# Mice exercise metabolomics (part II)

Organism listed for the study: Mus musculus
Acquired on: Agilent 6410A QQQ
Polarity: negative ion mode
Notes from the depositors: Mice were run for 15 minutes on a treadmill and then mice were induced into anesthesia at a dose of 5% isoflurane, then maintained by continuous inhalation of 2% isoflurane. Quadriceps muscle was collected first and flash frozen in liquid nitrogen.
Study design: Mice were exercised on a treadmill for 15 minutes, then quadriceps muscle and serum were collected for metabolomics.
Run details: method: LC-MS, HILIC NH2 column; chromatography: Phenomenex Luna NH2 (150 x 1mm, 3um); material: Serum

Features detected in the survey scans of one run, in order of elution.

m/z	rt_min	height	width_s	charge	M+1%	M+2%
285.052	24.67	1.2e3	55	-	-	-
331.922	24.67	1.1e3	47	-	-	-
294.891	24.67	8.0e2	13	-	-	-
209.941	24.70	1.4e3	27	-	-	-
380.910	24.70	1.3e3	26	-	-	-
352.858	24.70	1.1e3	13	-	-	-
173.081	24.70	1.0e3	104	-	-	-
143.111	24.70	7.9e2	12	-	-	-
414.875	24.72	1.1e3	12	-	-	-
311.913	24.74	1.7e3	26	-	-	-
274.887	24.75	1.3e3	20	-	-	-
176.982	24.75	6.9e2	9	-	-	-
160.847	24.77	7.0e2	34	-	-	-
958.974	24.79	1.2e3	74	-	-	-
880.024	24.79	1.0e3	108	-	-	-
134.976	24.80	1.1e3	41	-	-	-
318.886	24.80	1.0e3	12	-	-	-
380.907	24.82	1.4e3	26	-	-	-
339.037	24.82	6.9e2	18	-	-	-
329.927	24.84	1.2e3	118	-	-	-
248.976	24.84	1.1e3	21	-	-	-
171.141	24.84	8.0e2	48	-	-	-
211.936	24.84	7.9e2	26	-	-	-
137.941	24.84	6.8e2	43	-	-	-
208.074	24.85	1.7e3	29	-	-	-
173.080	24.85	9.2e2	35	-	-	-
394.862	24.85	7.4e2	53	-	-	-
487.290	24.87	8.3e2	18	-	-	-
121.033	24.89	7.2e2	17	-	-	-
192.074	24.89	7.2e2	33	-	-	-
397.868	24.90	1.4e3	71	-	-	-
248.979	24.90	1.3e3	15	-	-	-
193.060	24.90	1.2e3	34	-	-	-
358.885	24.92	8.2e2	31	-	-	-
168.967	24.92	8.0e2	48	-	-	-
177.045	24.94	1.3e3	32	-	-	-
212.934	24.94	7.5e2	29	-	-	-
152.943	24.95	1.2e3	89	-	-	-
534.813	24.95	1.1e3	187	-	-	-
350.860	24.95	9.7e2	21	-	-	-
294.898	24.95	7.8e2	5	-	-	-
256.241	24.97	7.7e2	16	-	-	-
283.271	24.99	1.3e3	17	-	-	-
313.914	24.99	1.0e3	10	-	-	-
272.889	25.00	1.7e3	42	-	-	-
122.975	25.00	8.6e2	63	-	-	-
316.889	25.00	7.3e2	16	-	-	-
412.826	25.00	7.2e2	13	-	-	-
196.908	25.02	1.4e3	42	-	-	-
315.909	25.02	7.2e2	21	-	-	-
397.867	25.04	1.3e3	15	-	-	-
358.881	25.04	6.8e2	8	-	-	-
518.853	25.05	1.3e3	21	-	-	-
325.023	25.05	1.1e3	62	-	-	-
318.888	25.05	1.1e3	12	-	-	-
141.018	25.05	7.0e2	38	-	-	-
289.917	25.07	1.0e3	16	-	-	-
299.823	25.07	9.6e2	51	-	-	-
487.285	25.07	8.5e2	16	-	-	-
160.845	25.07	7.7e2	14	-	-	-
233.047	25.09	1.6e3	43	-	-	-
209.938	25.09	1.5e3	78	-	-	-
705.995	25.09	8.8e2	75	-	-	-
441.875	25.10	9.4e2	91	-	-	-
253.022	25.12	1.0e3	17	-	-	-
316.894	25.12	8.5e2	19	-	-	-
137.943	25.12	7.1e2	6	-	-	-
287.920	25.14	1.7e3	9	-	-	-
397.874	25.14	1.4e3	7	-	-	-
253.026	25.14	9.8e2	10	-	-	-
143.113	25.14	9.0e2	15	-	-	-
441.880	25.14	8.1e2	10	-	-	-
318.892	25.17	1.2e3	26	-	-	-
379.915	25.17	9.1e2	21	-	-	-
350.864	25.19	9.2e2	26	-	-	-
356.997	25.19	8.5e2	15	-	-	-
141.023	25.20	6.8e2	33	-	-	-
366.893	25.22	1.5e3	194	-	-	-
274.889	25.22	1.3e3	10	-	-	-
290.909	25.25	8.8e2	15	-	-	-
294.893	25.25	7.8e2	22	-	-	-
249.045	25.27	1.8e3	23	-	-	-
276.937	25.27	1.5e3	16	-	-	-
274.885	25.27	1.4e3	6	-	-	-
261.060	25.27	1.3e3	57	-	-	-
442.872	25.27	1.1e3	111	-	-	-
173.083	25.27	9.1e2	10	-	-	-
257.824	25.27	7.5e2	42	-	-	-
313.912	25.29	1.6e3	32	-	-	-
339.036	25.29	7.6e2	11	-	-	-
219.853	25.29	6.9e2	8	-	-	-
380.909	25.30	1.4e3	97	-	-	-
398.868	25.30	1.2e3	51	-	-	-
174.064	25.30	9.3e2	48	-	-	-
134.977	25.30	9.2e2	26	-	-	-
138.943	25.30	7.5e2	9	-	-	-
350.859	25.30	7.1e2	6	-	-	-
293.895	25.32	9.5e2	13	-	-	-
98.956	25.32	9.1e2	59	-	-	-
173.079	25.32	8.3e2	5	-	-	-
